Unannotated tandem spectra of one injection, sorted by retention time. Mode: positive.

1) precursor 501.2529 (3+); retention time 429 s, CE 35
moz=70.066 | height=61 / moz=72.081 | height=12 / moz=84.045 | height=13 / moz=84.081 | height=23 / moz=86.097 | height=43 / moz=110.072 | height=48 / moz=120.081 | height=100 / moz=129.103 | height=34 / moz=156.077 | height=70 / moz=173.547 | height=13 / moz=213.088 | height=12 / moz=227.115 | height=15 / moz=233.166 | height=52 / moz=261.161 | height=14 / moz=343.170 | height=22 / moz=495.253 | height=13 / moz=495.581 | height=30 / moz=495.914 | height=15 / moz=501.256 | height=26 / moz=612.789 | height=16 / moz=621.299 | height=30 / moz=621.802 | height=34

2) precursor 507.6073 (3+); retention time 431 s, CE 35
moz=72.081 | height=100 / moz=84.081 | height=18 / moz=86.097 | height=8 / moz=102.055 | height=9 / moz=120.081 | height=13 / moz=129.103 | height=41 / moz=159.113 | height=17 / moz=187.109 | height=17 / moz=217.083 | height=9 / moz=274.104 | height=7 / moz=459.270 | height=18 / moz=507.609 | height=9 / moz=588.311 | height=9 / moz=603.338 | height=17 / moz=603.837 | height=11 / moz=658.854 | height=7 / moz=659.350 | height=16 / moz=667.861 | height=26 / moz=668.360 | height=15 / moz=668.863 | height=8 / moz=711.377 | height=25 / moz=711.877 | height=22

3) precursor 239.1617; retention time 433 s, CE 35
moz=105.015 | height=21 / moz=213.018 | height=20 / moz=239.163 | height=100

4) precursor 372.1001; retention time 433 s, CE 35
moz=64.057 | height=6 / moz=73.047 | height=100 / moz=74.047 | height=14 / moz=74.050 | height=10 / moz=91.058 | height=97 / moz=92.057 | height=10 / moz=92.061 | height=9 / moz=94.082 | height=5 / moz=129.055 | height=8 / moz=133.094 | height=6 / moz=172.999 | height=6 / moz=221.797 | height=6 / moz=230.852 | height=8 / moz=238.981 | height=6 / moz=268.979 | height=23 / moz=269.979 | height=21 / moz=285.011 | height=41 / moz=286.011 | height=71 / moz=300.063 | height=8 / moz=304.021 | height=7 / moz=355.072 | height=15 / moz=356.072 | height=86

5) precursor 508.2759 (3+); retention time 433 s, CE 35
moz=72.081 | height=100 / moz=84.081 | height=20 / moz=86.097 | height=8 / moz=102.055 | height=7 / moz=120.081 | height=19 / moz=129.103 | height=37 / moz=159.113 | height=21 / moz=187.108 | height=15 / moz=217.082 | height=7 / moz=274.103 | height=8 / moz=459.268 | height=20 / moz=508.278 | height=7 / moz=588.313 | height=11 / moz=603.339 | height=18 / moz=603.839 | height=11 / moz=658.854 | height=6 / moz=659.350 | height=12 / moz=667.860 | height=26 / moz=668.360 | height=14 / moz=711.377 | height=21 / moz=711.877 | height=19 / moz=712.376 | height=6

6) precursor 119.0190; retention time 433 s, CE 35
moz=81.688 | height=70 / moz=91.055 | height=100 / moz=102.215 | height=73 / moz=109.596 | height=68 / moz=110.783 | height=77

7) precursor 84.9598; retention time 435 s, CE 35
moz=50.114 | height=98 / moz=51.339 | height=86 / moz=52.755 | height=90 / moz=56.262 | height=87 / moz=61.221 | height=94 / moz=63.797 | height=83 / moz=64.481 | height=81 / moz=69.437 | height=100

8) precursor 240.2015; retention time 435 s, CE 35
moz=51.075 | height=27 / moz=51.092 | height=31 / moz=55.455 | height=26 / moz=56.683 | height=25 / moz=59.743 | height=29 / moz=79.849 | height=26 / moz=80.662 | height=28 / moz=102.710 | height=29 / moz=114.157 | height=29 / moz=128.019 | height=29 / moz=130.815 | height=29 / moz=173.548 | height=100 / moz=206.731 | height=29 / moz=240.202 | height=52

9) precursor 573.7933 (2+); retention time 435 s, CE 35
moz=50.111 | height=15 / moz=70.065 | height=34 / moz=72.081 | height=100 / moz=84.081 | height=22 / moz=86.097 | height=47 / moz=92.854 | height=16 / moz=110.969 | height=17 / moz=120.081 | height=54 / moz=121.568 | height=15 / moz=129.103 | height=47 / moz=166.087 | height=61 / moz=167.857 | height=16 / moz=189.859 | height=16 / moz=203.686 | height=16 / moz=369.135 | height=16 / moz=477.261 | height=16 / moz=484.952 | height=15 / moz=491.257 | height=24 / moz=512.720 | height=15 / moz=573.794 | height=33 / moz=871.819 | height=17 / moz=1132.445 | height=16

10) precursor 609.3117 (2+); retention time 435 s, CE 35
moz=66.468 | height=14 / moz=72.081 | height=16 / moz=72.706 | height=13 / moz=86.097 | height=17 / moz=89.780 | height=13 / moz=120.081 | height=100 / moz=129.103 | height=21 / moz=133.194 | height=15 / moz=149.982 | height=15 / moz=149.998 | height=17 / moz=150.008 | height=15 / moz=202.811 | height=14 / moz=237.123 | height=23 / moz=238.703 | height=14 / moz=245.712 | height=14 / moz=291.451 | height=15 / moz=337.440 | height=14 / moz=390.161 | height=20 / moz=426.993 | height=16 / moz=609.313 | height=21 / moz=644.749 | height=16 / moz=717.982 | height=15

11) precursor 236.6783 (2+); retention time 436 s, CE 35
moz=58.970 | height=6 / moz=62.107 | height=5 / moz=69.070 | height=18 / moz=72.081 | height=20 / moz=73.047 | height=16 / moz=84.081 | height=78 / moz=86.097 | height=100 / moz=87.100 | height=8 / moz=91.058 | height=9 / moz=92.119 | height=5 / moz=94.979 | height=6 / moz=112.055 | height=5 / moz=128.875 | height=6 / moz=129.103 | height=78 / moz=162.329 | height=5 / moz=164.850 | height=5 / moz=166.504 | height=5 / moz=183.150 | height=7 / moz=223.064 | height=48 / moz=229.775 | height=5 / moz=359.266 | height=18 / moz=401.738 | height=5

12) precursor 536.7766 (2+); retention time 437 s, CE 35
moz=58.819 | height=26 / moz=65.368 | height=25 / moz=70.065 | height=100 / moz=86.097 | height=71 / moz=93.931 | height=24 / moz=96.551 | height=24 / moz=108.449 | height=24 / moz=110.854 | height=24 / moz=121.035 | height=27 / moz=141.102 | height=29 / moz=151.790 | height=23 / moz=169.098 | height=49 / moz=173.536 | height=94 / moz=346.229 | height=27 / moz=353.219 | height=27 / moz=375.811 | height=27 / moz=405.885 | height=25 / moz=474.266 | height=32 / moz=536.779 | height=98 / moz=553.391 | height=31 / moz=798.370 | height=26 / moz=939.723 | height=25

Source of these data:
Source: Vibrio cholerae
Instrument: Thermo Fusion Orbitrap
Strain: N16961 background
Material: bacterial cells
Method: rp pos
Sample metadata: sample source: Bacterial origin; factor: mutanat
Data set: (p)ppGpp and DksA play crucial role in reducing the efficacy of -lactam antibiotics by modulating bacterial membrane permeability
